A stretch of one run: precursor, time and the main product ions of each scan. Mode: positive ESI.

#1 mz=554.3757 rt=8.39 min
**Big peaks [> 33 %]** 554.3754
**Small peaks [≤ 8 %]** 117.0931,133.1012,185.9911,217.1977,227.2019,373.2752,433.2951,434.2987,493.3181,494.3196,495.3279,551.3248,551.3641,551.6376,552.3618

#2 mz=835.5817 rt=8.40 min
**Big peaks [> 33 %]** 835.5826
**Mid-size peaks [8–33 %]** 779.4249
**Small peaks [≤ 8 %]** 133.0874,159.1171,539.3460,599.3630,657.4025,659.3805,660.3843,717.4291,719.4057,720.4074,765.5352,775.4278,777.4445,778.4509,780.4306,832.4967,832.5472,833.0000,833.5190,834.0148

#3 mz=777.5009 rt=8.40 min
**Big peaks [> 33 %]** 777.5028
**Mid-size peaks [8–33 %]** 721.4221
**Small peaks [≤ 8 %]** 339.3097,541.3538,579.3020,597.3815,599.3962,601.3752,657.4059,659.4189,661.3997,662.4064,717.4281,718.4260,719.4387,720.4481,722.4225,745.4582,774.4614,774.9681,775.4680,775.9683

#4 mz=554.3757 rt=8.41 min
**Big peaks [> 33 %]** 554.3763
**Small peaks [≤ 8 %]** 433.2954,493.3180,494.3217,551.3617,551.6342

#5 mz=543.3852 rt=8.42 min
**Big peaks [> 33 %]** 541.3759
**Mid-size peaks [8–33 %]** 117.0914,175.1348,313.2001,331.2142,389.2532,447.2950,505.3387,543.3826
**Small peaks [≤ 8 %]** 109.1020,227.2020,233.1766,255.1591,371.2423,390.2598,429.2859,430.2903,448.2977,487.3264,488.3321,503.3240,540.3682

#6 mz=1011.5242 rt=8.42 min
**Big peaks [> 33 %]** 1011.5239
**Mid-size peaks [8–33 %]** 951.5038,1009.5416
**Small peaks [≤ 8 %]** 142.0273,711.4130,771.4399,772.4335,831.4602,832.4617,889.4941,891.4785,892.4811,949.5206,950.5261,952.5059,953.5157,1007.5240,1007.6561,1008.0875,1008.5358,1008.6523,1009.1052

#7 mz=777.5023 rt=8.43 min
**Big peaks [> 33 %]** 777.5031
**Mid-size peaks [8–33 %]** 661.4017,719.4399,721.4220,775.4763
**Small peaks [≤ 8 %]** 171.1376,541.3570,579.3024,599.3983,601.3784,602.3805,657.3997,659.4211,660.4160,662.4006,717.4273,718.4282,720.4434,722.4269,774.4628,774.9726,775.9716

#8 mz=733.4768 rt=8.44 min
**Big peaks [> 33 %]** 733.4767
**Small peaks [≤ 8 %]** 121.1020,131.0862,133.0894,145.1023,171.1404,173.1358,201.1673,311.2762,371.2991,535.2759,702.4406,730.4331,731.4523,731.9523

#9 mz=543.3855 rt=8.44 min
**Big peaks [> 33 %]** 117.0924,389.2548,541.3763
**Mid-size peaks [8–33 %]** 175.1351,227.2027,233.1759,255.1589,313.2006,331.2116,371.2477,447.2960,505.3380
**Small peaks [≤ 8 %]** 115.0749,120.9669,157.1032,164.0106,215.1300,390.2570,429.2798,448.2993,487.3271,506.3406

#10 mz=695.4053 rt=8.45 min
**Big peaks [> 33 %]** 635.3820,693.4611,695.4049
**Mid-size peaks [8–33 %]** 455.3194,515.3390,575.3611,576.3631,633.4015,636.3849
**Small peaks [≤ 8 %]** 133.0869,135.1191,149.1340,456.3207,491.2502,516.3414,573.3798,574.3835,632.3881,634.4044,637.3875,692.4141,692.4680

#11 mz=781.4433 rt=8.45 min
**Big peaks [> 33 %]** 779.4628,781.4426
**Mid-size peaks [8–33 %]** 601.3781,661.3983,719.4398,721.4202,722.4248,778.5026
**Small peaks [≤ 8 %]** 133.0874,227.2025,481.3367,541.3576,579.3032,599.3964,602.3828,659.4175,662.4012,720.4445,723.4250,777.4991,777.9840,778.4530

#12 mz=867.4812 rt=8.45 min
**Big peaks [> 33 %]** 865.5005,867.4802
**Mid-size peaks [8–33 %]** 747.4365,805.4791,807.4593,808.4614,864.4958
**Small peaks [≤ 8 %]** 627.3927,685.4337,687.4153,688.4142,745.4584,746.4625,748.4417,749.4451,803.4591,804.4646,806.4793,809.4648,863.4905,864.0253,865.0303

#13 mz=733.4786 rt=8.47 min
**Big peaks [> 33 %]** 733.4779
**Small peaks [≤ 8 %]** 89.0603,107.0869,159.1187,171.1387,173.1339,177.1149,201.1666,213.1647,227.2024,255.2121,311.2770,312.2780,371.2964,535.2812,677.4317,701.4312,702.4479,730.4372,730.9363,731.4507,731.9492

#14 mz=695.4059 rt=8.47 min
**Big peaks [> 33 %]** 635.3831,693.4612,695.4053
**Mid-size peaks [8–33 %]** 515.3397,575.3616,576.3644,633.4048,636.3877
**Small peaks [≤ 8 %]** 149.1353,255.2134,313.2921,455.3178,491.2492,513.3615,516.3434,573.3808,577.3694,632.3881,634.4092,637.3914,691.4551,692.4551

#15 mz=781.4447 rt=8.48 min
**Big peaks [> 33 %]** 779.1530,779.4745,781.4420
**Mid-size peaks [8–33 %]** 601.3774,661.4011,719.4392,721.4206,722.4241,778.8173,779.8215
**Small peaks [≤ 8 %]** 133.0864,481.3338,541.3583,542.3629,599.3999,602.3792,659.4179,660.4213,662.4037,720.4438,723.4249,778.4550

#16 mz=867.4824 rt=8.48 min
**Big peaks [> 33 %]** 865.4998,867.4805
**Mid-size peaks [8–33 %]** 747.4353,807.4592,808.4612
**Small peaks [≤ 8 %]** 627.3940,685.4343,687.4137,688.4156,745.4526,746.4570,748.4412,749.4436,803.4637,804.4742,805.4797,806.4856,809.4668,863.4902,864.0224,864.4885,865.0315

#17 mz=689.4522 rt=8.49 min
**Big peaks [> 33 %]** 689.4519
**Small peaks [≤ 8 %]** 135.1176,491.2513,511.3481,513.3636,515.3419,571.3698,573.3832,575.3620,631.3887,633.4029,634.4073,635.3836,686.4080,687.4305,687.9199

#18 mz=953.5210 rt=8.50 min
**Big peaks [> 33 %]** 951.5385,953.5201
**Mid-size peaks [8–33 %]** 893.4975
**Small peaks [≤ 8 %]** 713.4355,771.4628,773.4527,774.4533,831.4946,832.5021,833.4769,834.4784,835.4877,889.5038,890.5045,891.5156,892.5182,894.5036,895.4999,949.5342,950.0687,950.5390,951.0729

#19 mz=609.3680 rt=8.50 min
**Big peaks [> 33 %]** 489.3242,549.3466,607.3875,609.3677
**Mid-size peaks [8–33 %]** 429.3031,487.3452,490.3285,547.3658,550.3499
**Small peaks [≤ 8 %]** 95.0863,121.1028,133.1015,135.1189,175.1492,287.2784,369.2773,427.3223,430.3084,488.3496,548.3716,551.3552,606.3800

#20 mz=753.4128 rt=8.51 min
**Big peaks [> 33 %]** 693.3901,749.8040,750.1375,753.4134
**Mid-size peaks [8–33 %]** 177.0344,513.3248,573.3495,633.3693,691.4109,694.3922,749.4721,749.5026,750.4742,750.8076,751.4349
**Small peaks [≤ 8 %]** 306.0789,311.2782,631.3862,634.3740,692.4141,695.3929,751.1401

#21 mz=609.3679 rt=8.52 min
**Big peaks [> 33 %]** 489.3248,549.3462,609.3683
**Mid-size peaks [8–33 %]** 429.3029,487.3457,490.3282,547.3657,550.3491,607.3869
**Small peaks [≤ 8 %]** 109.1030,121.1026,135.1179,149.1341,163.1506,287.2765,369.2824,427.3243,430.3069,488.3514,548.3694,551.3516,606.3741

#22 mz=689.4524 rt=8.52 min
**Big peaks [> 33 %]** 689.4517
**Small peaks [≤ 8 %]** 109.1016,135.1185,227.2018,313.2937,453.3382,455.3183,511.3404,513.3628,515.3412,571.3672,573.3853,574.3799,575.3610,631.3880,632.3970,633.4030,634.4072,635.3850,686.4089,687.4343,687.9272

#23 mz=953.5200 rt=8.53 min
**Big peaks [> 33 %]** 951.5397,953.5196
**Mid-size peaks [8–33 %]** 893.4982,894.5035
**Small peaks [≤ 8 %]** 121.1027,653.4105,713.4300,771.4725,773.4533,831.4985,833.4797,834.4839,835.4787,889.5032,890.5107,891.5189,892.5193,895.5018,949.5307,950.0647,950.5388,951.0652

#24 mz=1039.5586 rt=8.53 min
**Big peaks [> 33 %]** 1037.5754,1039.5585
**Mid-size peaks [8–33 %]** 979.5334,980.5370,1036.5710
**Small peaks [≤ 8 %]** 133.1000,799.4760,859.5023,860.5004,917.5374,918.5387,919.5150,920.5139,975.5331,976.5523,977.5519,978.5551,981.5477,1035.5621,1036.1035,1037.1053

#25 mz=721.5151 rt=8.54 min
**Big peaks [> 33 %]** 721.5151
**Small peaks [≤ 8 %]** 89.0609,133.0866,144.0782,166.0916,177.1144,307.2661,377.2209,543.3718,603.3935,605.3763,661.4145,663.4160,664.4164,665.3957,717.4736,717.9448,718.4384,718.4858,718.9562,719.4958,719.7640

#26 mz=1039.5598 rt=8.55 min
**Big peaks [> 33 %]** 1037.5786,1039.5588
**Mid-size peaks [8–33 %]** 979.5394
**Small peaks [≤ 8 %]** 133.0864,799.4688,857.5055,859.4972,860.4948,917.5328,919.5131,920.5211,921.5264,976.5439,977.5562,978.5555,980.5403,981.5417,982.5425,1035.5599,1036.1096,1036.5728,1037.1101

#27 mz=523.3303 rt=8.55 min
**Big peaks [> 33 %]** 403.2874,463.3080,523.3294
**Mid-size peaks [8–33 %]** 343.2645,401.3082,404.2892,461.3283,464.3121,521.3502
**Small peaks [≤ 8 %]** 89.0601,95.0877,109.1029,121.1031,133.0883,135.1176,142.0282,149.1354,163.1511,261.2606,348.3678,383.3703,462.3316

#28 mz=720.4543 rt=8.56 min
**Big peaks [> 33 %]** 720.4525
**Mid-size peaks [8–33 %]** 717.4815,718.4864
**Small peaks [≤ 8 %]** 89.0614,133.0877,144.0779,151.0780,166.0913,177.1145,188.1059,308.0948,543.3724,603.3944,657.4022,659.4166,661.4036,663.4166,665.3996,705.4407,705.7783,716.4619,716.9528

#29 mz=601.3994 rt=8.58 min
**Big peaks [> 33 %]** 601.3994
**Small peaks [≤ 8 %]** 109.1020,283.2667,457.2865,545.3499,599.3841

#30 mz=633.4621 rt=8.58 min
**Big peaks [> 33 %]** 633.4621
**Small peaks [≤ 8 %]** 133.0879,283.2681,307.2664,517.3559,577.3779,630.4317,631.4426

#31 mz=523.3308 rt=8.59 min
**Big peaks [> 33 %]** 403.2862,463.3087,523.3297
**Mid-size peaks [8–33 %]** 142.0279,343.2645,404.2902,461.3289,464.3114,521.3514
**Small peaks [≤ 8 %]** 81.0704,95.0875,109.1017,135.1186,149.1328,163.1499,177.1648,261.2616,269.2493,344.2686,401.3084,462.3312,465.3181

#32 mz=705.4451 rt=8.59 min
**Big peaks [> 33 %]** 705.4425
**Mid-size peaks [8–33 %]** 587.3646,647.3861,703.4493
**Small peaks [≤ 8 %]** 133.0867,144.0768,166.0919,177.1141,184.0755,385.3109,467.3180,527.3444,528.3425,588.3651,589.3727,648.3906,649.4028,661.4188,690.7685,702.4449,702.4890,702.9434

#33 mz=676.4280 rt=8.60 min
**Big peaks [> 33 %]** 676.4263
**Mid-size peaks [8–33 %]** 673.4560,674.4620
**Small peaks [≤ 8 %]** 89.0619,95.0857,121.1022,133.0881,135.1184,144.0798,149.1337,161.1346,166.0900,175.1498,177.1151,189.1657,313.2925,314.2973,559.3621,619.3802,672.9355,673.9237,674.0757

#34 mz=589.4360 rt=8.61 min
**Big peaks [> 33 %]** 589.4363
**Small peaks [≤ 8 %]** 81.0713,93.0715,95.0865,109.1023,121.1016,133.0861,133.1021,135.1186,144.0784,147.1187,149.1342,161.1339,163.1502,189.1671,191.1818,283.2659,287.2762,307.2674,533.3143,586.4093,587.4199

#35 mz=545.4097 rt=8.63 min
**Big peaks [> 33 %]** 545.4102
**Small peaks [≤ 8 %]** 133.0869,283.2675,284.2710,307.2673,542.3840,542.4491,543.3903,543.4494

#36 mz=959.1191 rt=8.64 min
**Big peaks [> 33 %]** 959.1182
**Mid-size peaks [8–33 %]** 955.5282,956.5330
**Small peaks [≤ 8 %]** 89.0614,133.0881,144.0791,161.1338,177.1161,417.3582,477.3792,775.4603,834.4740,835.4882,845.4860,894.4971,895.5059,896.5079,905.4968,954.5285,956.0853,957.0898,957.5967

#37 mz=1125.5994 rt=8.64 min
**Big peaks [> 33 %]** 1123.6184,1125.6000
**Mid-size peaks [8–33 %]** 1065.5835
**Small peaks [≤ 8 %]** 117.0925,133.0888,142.0284,175.1349,177.1126,885.5147,945.5400,946.5333,1003.5702,1005.5575,1006.5532,1063.5983,1064.5924,1066.5796,1067.5872,1121.6039,1122.1466,1122.6082,1123.1520

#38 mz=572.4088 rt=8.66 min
**Big peaks [> 33 %]** 569.3663,569.8681,570.3699
**Mid-size peaks [8–33 %]** 117.0921,175.1360,283.2673,389.2577,447.2991,570.4421,570.8694
**Small peaks [≤ 8 %]** 115.0764,135.1196,233.1772,313.2026,331.2143,371.2477,390.2596,429.2893,448.2974,487.3301,505.3421,563.3831

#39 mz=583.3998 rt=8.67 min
**Big peaks [> 33 %]** 583.4001
**Mid-size peaks [8–33 %]** 581.3697
**Small peaks [≤ 8 %]** 89.0613,95.0860,133.0872,135.1187,147.1188,161.1338,175.1479,177.1136,259.2462,260.2479,401.2738,401.3067,461.3008,461.3280,462.3316,521.3199,521.3493,522.3223,522.3524,580.3802

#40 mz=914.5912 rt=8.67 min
**Big peaks [> 33 %]** 914.5904
**Small peaks [≤ 8 %]** 89.0593,131.0894,133.0875,159.1170,166.0941,171.1209,177.1140,188.1050,221.1380,265.1701,283.2673,910.5370,910.8623,911.0463,911.4504,911.5399,912.0663,912.1066,912.1924,912.5598,913.0534

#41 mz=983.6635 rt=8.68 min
**Big peaks [> 33 %]** 983.6628
**Mid-size peaks [8–33 %]** 981.5558
**Small peaks [≤ 8 %]** 283.2668,284.2709,861.5090,921.5291,979.5775,980.5717,981.1253

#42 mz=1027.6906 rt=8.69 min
**Big peaks [> 33 %]** 1027.6891
**Small peaks [≤ 8 %]** 121.1037,133.0874,283.2670,284.2709,489.3811,549.4017,964.5224,1023.5302,1024.5314,1024.6447,1025.5734,1025.7086,1026.0127

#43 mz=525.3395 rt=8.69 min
**Big peaks [> 33 %]** 463.3099,523.3318,523.3585,525.3387
**Mid-size peaks [8–33 %]** 142.0281,283.2675,403.2877,464.3153
**Small peaks [≤ 8 %]** 95.0867,109.1028,121.1025,123.1188,135.1184,149.1343,177.1661,261.2610,284.2705,343.2658,404.2911,462.3329,465.3161,522.6033

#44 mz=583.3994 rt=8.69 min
**Big peaks [> 33 %]** 583.3995
**Mid-size peaks [8–33 %]** 581.3721
**Small peaks [≤ 8 %]** 89.0607,95.0863,121.1038,133.0878,135.1187,144.0778,147.1194,177.1145,259.2458,333.1952,377.2191,401.3063,461.3287,462.3339,521.3499,522.3572

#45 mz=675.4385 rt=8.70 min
**Big peaks [> 33 %]** 675.4387
**Mid-size peaks [8–33 %]** 673.4587
**Small peaks [≤ 8 %]** 93.0713,121.1021,133.0886,135.1192,147.1185,184.0754,187.1536,243.1226,313.2929,331.1794,403.2008,559.3534,573.3665,574.3730,587.3844,601.4027,613.4351,615.4206,672.4470,672.9429

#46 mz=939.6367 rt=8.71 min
**Big peaks [> 33 %]** 939.6364
**Small peaks [≤ 8 %]** 283.2668,284.2725,937.4976

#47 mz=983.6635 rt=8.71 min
**Big peaks [> 33 %]** 983.6633
**Mid-size peaks [8–33 %]** 981.5553
**Small peaks [≤ 8 %]** 283.2676,284.2723,861.5104,921.5343,922.5305,979.5847,980.5769

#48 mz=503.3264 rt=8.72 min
**Big peaks [> 33 %]** 503.3257
**Mid-size peaks [8–33 %]** 283.2669,501.3833
**Small peaks [≤ 8 %]** 89.0620,95.0874,109.1022,121.1027,123.1183,133.0873,135.1185,149.1334,163.1510,177.1669,261.2611,284.2715,310.3147,501.3177

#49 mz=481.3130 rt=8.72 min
**Big peaks [> 33 %]** 481.3122
**Mid-size peaks [8–33 %]** 283.2675
**Small peaks [≤ 8 %]** 87.0446,89.0607,133.0861,177.1146,196.0882,240.1150,280.1855,284.2714,285.2724,478.3011,478.8098,479.3411

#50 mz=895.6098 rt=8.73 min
**Big peaks [> 33 %]** 895.6094
**Small peaks [≤ 8 %]** 283.2675,284.2711,893.5361

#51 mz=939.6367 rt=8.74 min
**Big peaks [> 33 %]** 939.6364
**Small peaks [≤ 8 %]** 283.2674,284.2707,937.5526

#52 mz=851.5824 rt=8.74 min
**Big peaks [> 33 %]** 851.5827
**Small peaks [≤ 8 %]** 283.2679,284.2711,848.5515,849.0518,849.5548,850.0541

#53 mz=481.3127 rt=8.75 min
**Big peaks [> 33 %]** 481.3122
**Mid-size peaks [8–33 %]** 283.2672,479.3435
**Small peaks [≤ 8 %]** 89.0610,95.0864,133.0881,135.1168,174.0771,218.0989,240.1143,284.2720,478.2994,478.8102,479.2455

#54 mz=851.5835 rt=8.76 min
**Big peaks [> 33 %]** 851.5835
**Small peaks [≤ 8 %]** 283.2681,284.2712,848.5535

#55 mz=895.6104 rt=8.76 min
**Big peaks [> 33 %]** 895.6102
**Small peaks [≤ 8 %]** 283.2670,284.2716,893.5358

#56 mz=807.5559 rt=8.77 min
**Big peaks [> 33 %]** 807.5563
**Small peaks [≤ 8 %]** 804.5238,805.0260,805.5287

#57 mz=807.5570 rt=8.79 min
**Big peaks [> 33 %]** 807.5574
**Small peaks [≤ 8 %]** 804.5267,805.0267,805.5292

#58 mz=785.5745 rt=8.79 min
**Big peaks [> 33 %]** 283.2679
**Mid-size peaks [8–33 %]** 284.2716,782.5106,783.0130
**Small peaks [≤ 8 %]** 89.0614,133.0879,177.1148,285.2743,783.5151

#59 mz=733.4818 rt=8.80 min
**Big peaks [> 33 %]** 733.4824
**Small peaks [≤ 8 %]** 165.0935,179.0511,308.0956,495.2491,675.4772,676.4788,712.5946,729.4883,730.4906,731.4935

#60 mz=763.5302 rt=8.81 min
**Big peaks [> 33 %]** 763.5305
**Small peaks [≤ 8 %]** 760.4979,761.0002,761.5016

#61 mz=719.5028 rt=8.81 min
**Big peaks [> 33 %]** 719.5031
**Small peaks [≤ 8 %]** 716.4710,716.9727,717.4755

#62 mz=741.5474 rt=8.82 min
**Big peaks [> 33 %]** 283.2679
**Mid-size peaks [8–33 %]** 284.2715,738.4843,738.9868
**Small peaks [≤ 8 %]** 89.0610,133.0879,177.1148,285.2745,739.4886

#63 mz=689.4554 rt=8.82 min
**Big peaks [> 33 %]** 689.4550
**Small peaks [≤ 8 %]** 451.2245,631.4486,632.4534,686.4632,687.4698

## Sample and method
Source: Homo sapiens
MS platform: maXis
Study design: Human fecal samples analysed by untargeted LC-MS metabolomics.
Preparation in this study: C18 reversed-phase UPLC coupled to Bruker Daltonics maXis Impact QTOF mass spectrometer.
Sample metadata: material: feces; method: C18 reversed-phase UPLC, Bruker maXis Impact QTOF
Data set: ONR - Human- QTOF
